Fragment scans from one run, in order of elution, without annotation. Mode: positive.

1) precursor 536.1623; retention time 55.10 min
masses: [149.0449, 167.0554, 221.0844, 223.0635, 225.0429, 281.0511, 299.0616, 344.9764, 359.0285, 415.0365]
heights: [68, 18, 14, 9, 9, 72, 100, 37, 15, 20]

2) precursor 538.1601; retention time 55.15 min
masses: [149.0445, 151.0412, 281.0505, 282.0508, 283.0476, 299.0610, 300.0616, 301.0580, 346.9732, 417.0337]
heights: [100, 24, 62, 26, 67, 82, 40, 97, 35, 64]

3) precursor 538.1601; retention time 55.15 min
masses: [241.1393, 281.1291, 281.9241, 283.2723, 409.1166, 505.1020, 521.1916]
heights: [4, 3, 3, 9, 5, 32, 100]

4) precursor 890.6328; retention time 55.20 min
masses: [603.5459, 604.9105, 651.7238, 705.7314, 706.5258, 749.5518, 767.5927, 792.8304, 808.8744, 847.6215]
heights: [18, 10, 18, 32, 29, 100, 37, 20, 52, 41]

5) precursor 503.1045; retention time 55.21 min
masses: [149.0444, 167.0549, 221.0836, 239.0943, 281.0502, 299.0608, 326.9644, 344.9751, 359.0273, 415.0354]
heights: [100, 24, 16, 9, 43, 58, 9, 45, 12, 9]

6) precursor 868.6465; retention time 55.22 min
masses: [484.5395, 558.6014, 655.6544, 667.8004, 685.5042, 727.6284, 770.7034, 809.5465, 850.8157]
heights: [21, 4, 66, 8, 22, 100, 9, 27, 9]

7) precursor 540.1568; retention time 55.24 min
masses: [149.0445, 151.0412, 283.0477, 284.0481, 285.0449, 299.0607, 301.0581, 302.0587, 303.0555, 419.0318]
heights: [66, 51, 72, 27, 29, 31, 100, 36, 45, 64]

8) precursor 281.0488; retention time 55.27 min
masses: [149.0639, 224.1432, 245.2652, 246.2395, 263.2263]
heights: [7, 20, 38, 22, 100]

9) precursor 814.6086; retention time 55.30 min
masses: [124.9997, 184.0731, 185.0767, 186.0774, 187.0809]
heights: [4, 100, 39, 39, 8]

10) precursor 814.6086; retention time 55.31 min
masses: [183.9807, 185.0403, 186.0523, 187.0657, 530.4556, 548.3755, 673.6505, 771.4036]
heights: [100, 32, 33, 6, 2, 2, 3, 7]

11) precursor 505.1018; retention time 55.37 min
masses: [149.0444, 151.0405, 167.0548, 281.0490, 283.0476, 299.0598, 301.0576, 344.9739, 346.9730, 417.0338]
heights: [100, 26, 24, 28, 38, 31, 36, 17, 39, 36]

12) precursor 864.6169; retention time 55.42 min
masses: [184.0911, 186.2083, 545.4064, 627.4694, 651.5338, 679.0533, 679.7721, 777.4248, 805.7036, 856.2355]
heights: [11, 24, 21, 42, 63, 20, 75, 20, 33, 100]

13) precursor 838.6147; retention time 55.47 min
masses: [184.0255, 185.0086, 186.0840, 627.6637, 653.5259]
heights: [100, 29, 9, 8, 12]

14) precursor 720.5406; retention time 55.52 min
masses: [577.5580, 578.5970, 579.5470]
heights: [11, 17, 100]

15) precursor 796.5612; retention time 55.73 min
masses: [184.0091, 627.6286, 651.7206, 653.6178, 654.5762, 655.6285, 673.5500, 778.5015]
heights: [3, 4, 4, 18, 27, 100, 3, 2]

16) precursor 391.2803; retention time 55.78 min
masses: [177.2256, 293.3181]
heights: [21, 100]

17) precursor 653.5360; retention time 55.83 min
masses: [169.0605, 171.0725, 183.0869, 185.0710, 201.0949, 268.2233, 341.3371, 342.2825, 343.2829, 368.2403]
heights: [11, 12, 12, 11, 11, 11, 71, 100, 35, 13]

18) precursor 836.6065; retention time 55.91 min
masses: [184.0771, 185.0862, 454.4746, 465.2169, 629.6725, 651.7145, 653.4537, 712.3842, 736.9352, 818.6533]
heights: [100, 2, 4, 2, 7, 28, 5, 2, 4, 12]

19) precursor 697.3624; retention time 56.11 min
masses: [524.5449, 550.3632, 573.6274, 599.6635, 603.6929, 637.4785, 644.4665, 678.6268, 679.7866, 680.6339]
heights: [35, 17, 29, 100, 17, 30, 18, 20, 53, 57]

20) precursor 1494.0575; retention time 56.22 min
masses: [718.5550, 720.5274, 721.3152, 734.5971, 774.6104, 775.6537, 788.7434, 903.6440, 957.7198, 1435.1970]
heights: [3, 100, 5, 11, 78, 8, 14, 4, 12, 7]

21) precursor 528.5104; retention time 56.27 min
masses: [262.1858, 263.3402, 284.3821, 446.3601]
heights: [100, 8, 7, 5]

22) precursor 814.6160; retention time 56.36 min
masses: [183.9944, 185.0088, 186.0386, 673.6184, 771.5939]
heights: [100, 24, 8, 9, 12]

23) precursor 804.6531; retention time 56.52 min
masses: [414.3373, 612.6855, 623.5106, 624.6364, 626.6743, 640.9393, 642.7709, 716.7723, 745.7649, 795.0685]
heights: [10, 24, 14, 100, 10, 9, 51, 13, 10, 13]

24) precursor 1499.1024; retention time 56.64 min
masses: [736.7684, 748.6735, 749.6876, 750.6591, 751.6359, 760.3473, 764.4512, 816.3585, 1016.7009, 1480.1294]
heights: [30, 69, 42, 47, 94, 26, 100, 25, 26, 35]

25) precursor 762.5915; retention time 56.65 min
masses: [184.0000, 184.9645, 262.2688, 459.3533, 479.2589, 524.1351, 533.8783, 582.6317, 600.5862, 665.6168]
heights: [100, 14, 4, 9, 3, 3, 3, 14, 13, 3]

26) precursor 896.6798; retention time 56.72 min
masses: [521.5605, 616.5809, 751.2584, 755.7114, 839.7745, 841.2777, 866.8105, 868.6504, 877.7466, 878.8182]
heights: [68, 66, 49, 65, 99, 68, 100, 81, 73, 54]

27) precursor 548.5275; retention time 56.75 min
masses: [250.2523, 251.2557, 252.2583, 262.2523, 263.2557, 264.2589, 280.2628, 281.2660, 282.2691, 530.5204]
heights: [8, 16, 5, 59, 100, 47, 15, 26, 12, 6]

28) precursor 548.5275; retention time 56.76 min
masses: [262.1806, 264.3246, 281.2918, 283.3489, 308.3346, 493.2111, 502.4086, 505.2802, 520.6992, 530.6617]
heights: [40, 22, 15, 40, 20, 18, 15, 24, 29, 100]

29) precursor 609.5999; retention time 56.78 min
masses: [127.0269, 307.1668, 325.2363, 343.3535, 423.4017, 465.3707, 537.5733, 551.6455, 591.3758, 591.9924]
heights: [18, 26, 36, 22, 78, 21, 81, 100, 51, 20]

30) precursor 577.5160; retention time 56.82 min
masses: [151.1702, 165.2036, 239.1482, 247.2911, 265.1980, 266.2212, 313.3801, 321.3402, 503.5968, 577.5228]
heights: [4, 3, 17, 6, 37, 3, 11, 12, 3, 100]

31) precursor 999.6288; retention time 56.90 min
masses: [232.0448, 330.0094, 373.0592, 374.0604, 627.5308, 956.5962, 957.5649]
heights: [4, 44, 100, 9, 5, 25, 5]

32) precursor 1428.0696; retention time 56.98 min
masses: [364.2436, 389.3430, 611.5339, 676.6387, 752.5709, 898.9730, 975.0020, 1273.1099, 1304.9061, 1409.6921]
heights: [18, 21, 6, 8, 100, 10, 4, 4, 5, 4]

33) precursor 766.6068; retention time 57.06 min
masses: [124.9995, 184.0728, 185.0764, 186.0771, 187.0805]
heights: [3, 100, 42, 44, 10]

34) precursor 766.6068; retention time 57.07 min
masses: [184.0662, 185.0585, 186.1370, 187.0668, 527.5576, 528.4033, 625.5314, 711.5134, 723.7517, 749.7681]
heights: [100, 42, 52, 9, 7, 7, 4, 5, 5, 4]

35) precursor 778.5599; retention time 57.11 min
masses: [198.0640, 385.3318, 386.3852, 387.3051, 389.3694, 390.3170, 392.2928, 393.3655, 394.3080, 760.6943]
heights: [5, 14, 30, 26, 14, 27, 58, 100, 51, 43]

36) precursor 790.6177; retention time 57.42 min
masses: [184.0401, 185.0359, 186.0707]
heights: [100, 29, 11]

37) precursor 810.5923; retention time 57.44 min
masses: [146.9813, 184.0728, 467.2520, 605.5482, 627.5306, 751.5219, 810.5958]
heights: [100, 10, 5, 42, 67, 19, 7]

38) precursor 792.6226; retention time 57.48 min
masses: [124.9996, 184.0728, 185.0765, 186.0772, 187.0807]
heights: [3, 100, 39, 42, 9]

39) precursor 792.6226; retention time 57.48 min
masses: [184.0231, 185.0313, 186.0784, 187.0077, 506.2615, 528.5829, 637.7109, 651.5925, 652.5526, 749.6409]
heights: [100, 58, 48, 12, 2, 5, 3, 78, 3, 17]

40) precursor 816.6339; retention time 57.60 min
masses: [184.0015, 185.0751, 185.9101, 505.5230, 654.7855, 674.5336, 675.6248, 693.4640, 773.5714, 798.9835]
heights: [100, 38, 18, 39, 10, 27, 72, 8, 76, 6]

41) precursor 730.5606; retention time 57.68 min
masses: [95.0853, 97.1009, 292.2990, 293.3018, 339.2884, 340.2917, 341.2945, 390.2747, 391.2784, 392.2817]
heights: [6, 5, 5, 6, 60, 100, 63, 9, 15, 9]

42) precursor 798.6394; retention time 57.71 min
masses: [184.2022, 505.3296, 616.6853, 634.6904, 657.6573, 675.7417, 739.7722, 755.5400, 756.5863, 781.0747]
heights: [3, 5, 4, 7, 20, 7, 6, 100, 4, 3]

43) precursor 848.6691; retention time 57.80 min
masses: [232.9288, 311.0997, 392.1818, 494.4439, 508.2751, 557.3871, 608.3507, 750.5544, 789.4523, 831.6179]
heights: [37, 35, 37, 40, 53, 100, 40, 51, 86, 43]

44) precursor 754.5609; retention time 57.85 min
masses: [361.2791, 362.2904, 363.2706, 392.3026, 393.3034, 394.2937, 574.6593, 592.6707, 613.5541, 736.5964]
heights: [16, 22, 14, 59, 100, 55, 10, 6, 6, 28]

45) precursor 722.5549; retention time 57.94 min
masses: [185.0174, 206.1598, 471.1112, 576.5804, 581.4719, 596.5134, 599.6069, 668.6788, 704.4674]
heights: [4, 6, 11, 15, 100, 4, 17, 10, 17]

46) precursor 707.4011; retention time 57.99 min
masses: [155.1292, 300.2949, 307.3466, 421.4902, 441.3661, 609.5770, 616.5695, 635.6398, 688.6315, 690.0449]
heights: [73, 41, 41, 84, 45, 70, 63, 91, 100, 47]

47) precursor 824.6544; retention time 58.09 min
masses: [124.9999, 184.0727, 185.0764, 186.0775, 252.2682, 264.2678, 644.6369]
heights: [3, 100, 14, 5, 7, 37, 3]

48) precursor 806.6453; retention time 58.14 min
masses: [95.0854, 109.1009, 184.0728, 250.2521, 252.2679, 262.2524, 264.2679, 280.2625, 282.2784, 628.6019]
heights: [5, 3, 33, 9, 18, 48, 100, 5, 9, 3]

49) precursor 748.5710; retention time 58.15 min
masses: [184.0663, 364.2097, 430.6808, 491.4087, 552.2864, 606.0928, 607.8325, 650.4139, 651.3124, 703.9562]
heights: [100, 12, 21, 11, 15, 21, 51, 23, 19, 17]

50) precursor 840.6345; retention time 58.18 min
masses: [184.0015, 185.0684, 186.1119, 491.3298, 556.4293, 797.6945]
heights: [100, 9, 2, 2, 5, 2]

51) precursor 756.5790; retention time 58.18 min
masses: [389.3209, 390.2699, 391.3589, 392.3978, 613.6796, 614.7051, 615.6348, 658.6766, 697.6373, 738.7544]
heights: [3, 6, 6, 3, 11, 25, 100, 4, 11, 6]

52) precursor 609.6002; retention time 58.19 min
masses: [226.1530, 282.2782, 310.3096, 310.9318, 321.6682, 371.3546, 427.4407, 541.0620, 566.9205, 575.2465]
heights: [7, 100, 86, 6, 7, 7, 6, 7, 7, 6]

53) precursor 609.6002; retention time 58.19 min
masses: [267.2832, 282.2840, 310.3660, 534.6479, 535.6849, 537.4521, 551.6993, 552.5050, 553.4296, 591.5137]
heights: [37, 93, 72, 47, 36, 44, 63, 31, 68, 100]

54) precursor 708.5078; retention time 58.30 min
masses: [440.2055, 495.2642, 496.2673, 551.3270, 552.3301, 607.3888, 608.3920, 664.4551]
heights: [3, 24, 48, 31, 100, 14, 80, 21]

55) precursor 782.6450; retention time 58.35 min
masses: [146.9810, 184.0727, 250.2524, 262.2522, 263.2554, 599.5008]
heights: [3, 100, 2, 14, 11, 2]

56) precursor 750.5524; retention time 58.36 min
masses: [95.0853, 120.9660, 164.0077, 184.0727, 361.2707, 606.5593, 607.5543, 608.5593, 609.5623, 707.4984]
heights: [5, 6, 8, 21, 8, 9, 50, 39, 100, 9]

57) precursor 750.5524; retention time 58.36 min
masses: [364.3690, 390.3747, 606.5756, 607.6531, 608.6625, 609.6205, 610.5241, 663.5872, 707.6406, 732.6996]
heights: [5, 17, 6, 38, 29, 100, 4, 7, 28, 3]

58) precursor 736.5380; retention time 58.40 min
masses: [183.9795, 185.0636, 186.0339, 292.1712, 294.2173, 295.3163, 558.5774, 663.5306, 718.5273, 719.5276]
heights: [100, 28, 20, 14, 11, 6, 10, 43, 11, 16]

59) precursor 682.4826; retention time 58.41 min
masses: [159.2085, 171.1343, 181.1762, 298.9735, 312.2824, 371.3699, 379.4394, 493.6043, 607.6609, 620.6718]
heights: [100, 41, 50, 41, 35, 61, 52, 62, 57, 56]

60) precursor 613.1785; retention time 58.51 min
masses: [149.0444, 221.0834, 222.0841, 285.0082, 286.0088, 287.0056, 355.0686, 356.0693, 357.0665, 358.0665]
heights: [45, 40, 27, 37, 35, 43, 40, 80, 92, 100]

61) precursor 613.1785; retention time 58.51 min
masses: [283.0993, 355.0762, 356.0478, 357.0545, 358.0600, 373.1838, 374.1255, 580.2473, 594.6278, 596.0291]
heights: [13, 32, 83, 86, 100, 9, 11, 17, 8, 16]

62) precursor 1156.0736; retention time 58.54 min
masses: [505.2703, 528.3507, 533.5459, 557.4962, 588.6022, 589.6993, 590.7017, 905.6538, 1123.9729, 1137.9677]
heights: [7, 25, 9, 8, 13, 100, 13, 9, 10, 9]

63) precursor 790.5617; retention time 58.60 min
masses: [184.0467, 185.0080, 264.3105, 406.3433, 605.5438, 610.6854, 612.6606, 628.7167, 649.5664, 747.5786]
heights: [51, 12, 24, 46, 18, 100, 13, 32, 22, 19]

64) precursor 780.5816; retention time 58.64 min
masses: [390.2692, 391.2772, 392.3370, 393.2747, 588.6870, 600.5664, 602.7074, 618.5572, 762.5361, 780.5800]
heights: [17, 6, 6, 6, 6, 100, 9, 78, 13, 8]

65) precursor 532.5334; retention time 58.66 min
masses: [264.2678, 265.2711, 266.2743, 309.2975, 532.5345]
heights: [53, 100, 49, 4, 68]

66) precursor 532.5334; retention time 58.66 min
masses: [247.2656, 264.2600, 265.2214, 266.2328, 285.3159, 286.1891, 310.3421]
heights: [3, 57, 100, 61, 9, 3, 3]

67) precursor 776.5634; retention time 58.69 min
masses: [184.0656, 385.3131, 392.3881, 414.3763, 483.3113, 635.6288, 706.7571, 722.8870, 733.8129, 758.6028]
heights: [50, 15, 77, 37, 21, 42, 11, 11, 100, 17]

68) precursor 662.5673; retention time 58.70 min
masses: [247.2313, 533.6280, 551.4273, 607.4045, 644.7179]
heights: [8, 5, 41, 100, 17]

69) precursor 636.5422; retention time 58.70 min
masses: [289.2462, 307.2930, 313.3083, 314.3101, 315.2827, 362.2807, 591.6887, 601.5820, 618.5468, 619.6896]
heights: [8, 10, 25, 60, 19, 8, 8, 19, 61, 100]

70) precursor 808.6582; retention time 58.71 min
masses: [124.9998, 184.0727, 185.0762, 186.0770, 264.2677]
heights: [3, 100, 15, 9, 8]

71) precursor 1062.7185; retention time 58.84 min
masses: [344.3306, 412.2082, 424.1620, 479.2141, 498.3006, 603.5234, 678.8239, 880.0363, 1030.8269, 1044.8861]
heights: [13, 25, 68, 13, 100, 37, 19, 13, 14, 69]

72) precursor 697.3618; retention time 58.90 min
masses: [305.2279, 311.3040, 312.3057, 323.2621, 339.9558, 599.5095, 678.4067, 680.2288]
heights: [17, 4, 2, 100, 28, 5, 3, 80]

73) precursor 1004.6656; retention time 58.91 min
masses: [219.1752, 384.3216, 550.3604, 568.4358, 640.4525, 786.6694, 834.6737, 892.6917, 948.6487, 986.8448]
heights: [33, 27, 34, 21, 18, 54, 30, 20, 100, 36]

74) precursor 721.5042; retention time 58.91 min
masses: [95.0853, 109.1008, 184.0727, 185.0766, 580.5363]
heights: [4, 3, 100, 8, 23]

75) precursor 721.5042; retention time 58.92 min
masses: [183.9405, 185.0353, 578.6260, 579.6157, 580.5425, 595.6624, 622.3867, 623.6451, 677.5240, 703.5405]
heights: [37, 7, 5, 15, 100, 2, 3, 8, 2, 4]

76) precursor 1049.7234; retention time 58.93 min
masses: [414.3164, 443.2527, 585.9086, 628.8359, 665.6116, 765.6798, 924.2642, 961.1266, 1004.7764, 1031.8810]
heights: [13, 13, 12, 16, 100, 12, 15, 11, 16, 74]

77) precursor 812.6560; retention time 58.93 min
masses: [110.0211, 120.9657, 146.9814, 184.0727, 185.0762, 207.9973, 605.5482, 627.5309, 629.5385, 714.4624]
heights: [4, 16, 5, 77, 9, 100, 24, 14, 3, 4]

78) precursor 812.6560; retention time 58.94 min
masses: [207.8997, 496.4609, 507.2336, 605.5989, 627.5561, 629.6088, 714.6440, 753.5420, 769.5084, 794.5804]
heights: [47, 36, 19, 95, 34, 41, 71, 100, 25, 53]

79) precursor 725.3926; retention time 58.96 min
masses: [280.2945, 364.3028, 383.4514, 483.3996, 563.6673, 600.5461, 627.6325, 681.7008, 689.8883, 707.7123]
heights: [38, 28, 61, 31, 100, 34, 95, 26, 34, 89]

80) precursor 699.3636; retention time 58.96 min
masses: [305.2816, 306.3085, 307.3418, 323.3055, 325.3002, 340.0587, 340.9924, 341.9691, 681.7379, 682.3953]
heights: [8, 4, 3, 68, 45, 12, 10, 12, 21, 100]

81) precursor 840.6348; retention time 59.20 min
masses: [183.9962, 207.9441, 524.5083, 556.3875, 633.7661, 655.5895, 660.7724, 742.6390, 753.5804, 781.5458]
heights: [100, 3, 3, 4, 6, 40, 5, 8, 4, 3]

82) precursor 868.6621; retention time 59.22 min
masses: [184.0209, 184.9676, 186.0571, 583.3777, 584.3813, 683.7208, 685.5275, 770.8259, 781.6149, 805.7833]
heights: [100, 23, 7, 3, 4, 8, 3, 4, 6, 4]

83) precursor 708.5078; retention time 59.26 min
masses: [164.9226, 339.2559, 373.2121, 381.2701, 523.4617, 563.5720, 578.7694, 607.5107, 609.6559, 663.7572]
heights: [25, 41, 43, 44, 62, 47, 48, 69, 100, 69]

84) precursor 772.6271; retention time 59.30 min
masses: [184.0127, 504.4150, 589.9330, 631.5203, 648.7936, 690.4917, 712.5338, 713.8119, 716.6566, 754.7552]
heights: [100, 9, 20, 12, 12, 11, 12, 93, 18, 11]

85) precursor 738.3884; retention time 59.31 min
masses: [95.0852, 146.9813, 164.0077, 184.0727, 185.0760, 186.0768, 264.2680, 294.3132, 295.3177, 591.5715]
heights: [6, 29, 5, 100, 30, 30, 12, 12, 9, 7]

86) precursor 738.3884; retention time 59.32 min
masses: [184.0113, 521.5426, 558.5736, 591.6805, 592.6748, 597.6461, 613.7233, 695.6064, 720.7896, 721.6780]
heights: [60, 51, 41, 88, 41, 69, 87, 100, 48, 63]

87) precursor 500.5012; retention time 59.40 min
masses: [223.2598, 291.2683, 343.2972, 374.2355, 392.3899, 444.2374, 445.2279]
heights: [37, 59, 50, 52, 58, 100, 8]

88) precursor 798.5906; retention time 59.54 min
masses: [184.1078, 395.3280, 616.7505, 617.8229, 636.8113, 657.5927, 700.7200, 739.7444, 755.5940, 780.8928]
heights: [26, 18, 53, 23, 57, 38, 17, 41, 100, 21]

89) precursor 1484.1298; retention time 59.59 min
masses: [389.2764, 390.2423, 392.2538, 393.2234, 704.5966, 705.6157, 780.6140, 781.6017, 955.8545, 1031.9792]
heights: [19, 9, 46, 12, 20, 15, 100, 93, 10, 17]

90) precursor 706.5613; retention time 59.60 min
masses: [184.0728, 294.3151, 295.3180, 313.2728, 314.2763, 315.2790, 392.2897, 393.2946, 394.2961, 688.5532]
heights: [90, 4, 3, 65, 100, 50, 8, 15, 8, 5]

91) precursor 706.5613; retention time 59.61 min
masses: [184.0319, 266.3011, 313.2924, 314.2832, 315.3400, 392.3011, 393.3055, 394.2910, 394.9096, 688.5686]
heights: [8, 8, 15, 20, 14, 68, 100, 81, 10, 45]

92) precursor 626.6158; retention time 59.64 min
masses: [270.1831, 325.3917, 454.4547, 488.5173, 526.6073, 563.6755, 581.5833, 606.6495, 608.5488, 609.4734]
heights: [28, 40, 22, 26, 20, 43, 100, 49, 34, 44]

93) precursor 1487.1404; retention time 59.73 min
masses: [389.4043, 392.3592, 393.4806, 706.8220, 780.5979, 781.7120, 782.7874, 783.6630, 957.1140, 1033.9626]
heights: [18, 55, 32, 16, 54, 100, 95, 42, 23, 30]

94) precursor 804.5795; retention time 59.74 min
masses: [385.2757, 414.4324, 415.3683, 420.3179, 663.6720, 681.7001, 760.7118, 761.5887, 786.6506, 804.5806]
heights: [23, 5, 5, 66, 15, 8, 13, 100, 13, 10]

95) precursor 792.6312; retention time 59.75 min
masses: [183.9951, 184.9588, 185.9783, 525.3772, 607.6057, 612.6454, 651.5698]
heights: [100, 30, 10, 2, 3, 5, 42]

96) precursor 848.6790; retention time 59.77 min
masses: [184.0658, 421.4159, 599.6741, 707.6406, 725.7050, 788.6088, 789.7655, 821.7124, 830.4679, 831.9431]
heights: [100, 21, 22, 36, 57, 25, 22, 21, 24, 25]

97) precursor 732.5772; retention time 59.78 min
masses: [184.0727, 339.2891, 340.2918, 341.2939, 364.2596, 365.2632, 366.2667, 367.3198, 368.3231, 369.3256]
heights: [100, 8, 14, 7, 8, 12, 6, 42, 76, 48]

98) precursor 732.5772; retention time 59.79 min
masses: [184.0560, 364.2443, 365.2340, 366.3123, 367.2895, 368.3566, 369.3726, 392.2662, 713.6073, 714.5736]
heights: [53, 93, 100, 55, 27, 39, 25, 31, 31, 44]

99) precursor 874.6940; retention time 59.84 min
masses: [515.8199, 651.7563, 688.4141, 787.7166, 814.2192, 815.3949, 817.2251, 831.9108, 838.7031, 856.7371]
heights: [22, 34, 20, 34, 100, 71, 26, 21, 20, 88]

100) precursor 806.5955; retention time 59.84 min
masses: [93.0697, 95.0854, 184.0728, 385.2727, 386.2758, 387.2795, 389.3043, 417.3351, 418.3071, 421.3259]
heights: [4, 4, 100, 10, 18, 10, 25, 4, 5, 4]

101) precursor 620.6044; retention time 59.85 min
masses: [282.2866, 290.2616, 313.3487, 314.3137, 356.2921, 363.4015, 364.2341, 575.4885, 602.5804, 603.2925]
heights: [9, 16, 22, 21, 32, 20, 19, 20, 100, 11]

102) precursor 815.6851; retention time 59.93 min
masses: [184.0472, 184.9808, 186.1941, 630.5106, 674.5465, 717.4374, 755.5927, 756.4999, 772.6172, 797.7347]
heights: [100, 22, 7, 4, 4, 9, 9, 12, 9, 27]

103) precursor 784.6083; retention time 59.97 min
masses: [146.9814, 184.0727, 185.0757, 264.2672, 265.2704, 358.3112, 359.3163, 579.5295, 601.5127, 643.5908]
heights: [16, 100, 5, 3, 3, 3, 3, 5, 7, 17]

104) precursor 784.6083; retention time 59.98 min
masses: [184.0430, 282.2717, 460.3688, 487.5367, 604.7241, 622.7424, 643.6749, 686.6166, 725.5192, 766.5920]
heights: [23, 15, 34, 19, 65, 82, 90, 65, 100, 19]

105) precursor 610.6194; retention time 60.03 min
masses: [149.0443, 221.0837, 239.0928, 281.0504, 285.0089, 299.0613, 355.0684, 400.9880, 415.0348, 418.9927]
heights: [14, 24, 12, 13, 30, 22, 100, 9, 11, 8]

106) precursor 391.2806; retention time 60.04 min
masses: [95.0850, 149.0228, 293.3020, 391.2784]
heights: [2, 13, 95, 100]

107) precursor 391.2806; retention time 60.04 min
masses: [292.2879, 294.3230]
heights: [5, 100]

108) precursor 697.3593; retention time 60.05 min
masses: [201.2275, 239.2456, 311.2681, 413.4141, 429.3583, 593.6224, 599.5645, 622.6548, 655.6354, 679.0960]
heights: [14, 14, 100, 10, 13, 13, 32, 10, 10, 16]

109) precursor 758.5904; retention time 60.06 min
masses: [95.0851, 184.0726, 292.2986, 293.3014, 294.3143, 367.3196, 368.3226, 369.3255, 391.2789, 392.2806]
heights: [4, 100, 4, 5, 13, 22, 43, 25, 7, 4]

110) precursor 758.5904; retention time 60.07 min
masses: [183.9990, 294.2469, 355.1031, 390.3947, 391.3844, 392.1949, 491.2527, 502.4846, 702.4493, 740.7943]
heights: [20, 21, 35, 23, 100, 77, 32, 14, 15, 81]

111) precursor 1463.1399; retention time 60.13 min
masses: [392.2928, 393.3330, 591.6197, 592.7302, 730.7393, 731.5961, 732.6703, 733.7552, 982.9801, 983.9551]
heights: [36, 25, 20, 36, 56, 68, 100, 28, 28, 42]

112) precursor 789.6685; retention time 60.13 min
masses: [184.0433, 185.0303, 185.9688, 592.7628, 604.5181, 691.2600, 771.7087]
heights: [100, 45, 5, 2, 8, 7, 24]

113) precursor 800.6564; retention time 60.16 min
masses: [308.3686, 701.6035, 702.4211, 710.3561, 722.8457, 756.5873, 782.8179]
heights: [72, 90, 48, 24, 100, 54, 77]

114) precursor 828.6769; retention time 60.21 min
masses: [184.1189, 666.7338, 685.7035, 686.8059, 687.7607, 705.8391, 768.5719, 769.5592, 785.6558, 810.6965]
heights: [21, 13, 10, 25, 83, 11, 8, 39, 92, 100]

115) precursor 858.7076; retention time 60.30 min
masses: [125.1274, 184.0740, 207.9972, 252.2656, 264.2677, 282.2795, 590.5870, 602.5865, 604.6168, 620.6023]
heights: [7, 7, 10, 12, 100, 9, 11, 38, 7, 11]

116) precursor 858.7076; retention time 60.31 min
masses: [620.6987, 638.6322, 781.6779, 782.6727, 800.6823]
heights: [12, 6, 4, 100, 17]

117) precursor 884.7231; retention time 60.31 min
masses: [252.2671, 264.2676, 282.2764, 330.1268, 496.6728, 616.5885, 628.6025, 636.2107, 785.6989, 878.9020]
heights: [11, 100, 11, 8, 7, 9, 37, 7, 6, 7]

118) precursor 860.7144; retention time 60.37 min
masses: [622.6707, 640.7020, 675.6394, 677.6488, 773.6156, 783.6902, 784.7008, 801.6807, 802.7507, 842.6152]
heights: [10, 4, 4, 3, 10, 7, 100, 3, 16, 5]

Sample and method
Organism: Mus musculus
Acquired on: LTQ Orbitrap Velos
Material: brain cortex
Strain: C57BL/6J
Time: 1 days
Treatment: West Nile virus E218A mutant
Extract: MPLEx chloroform/methanol, lipid phase
Method: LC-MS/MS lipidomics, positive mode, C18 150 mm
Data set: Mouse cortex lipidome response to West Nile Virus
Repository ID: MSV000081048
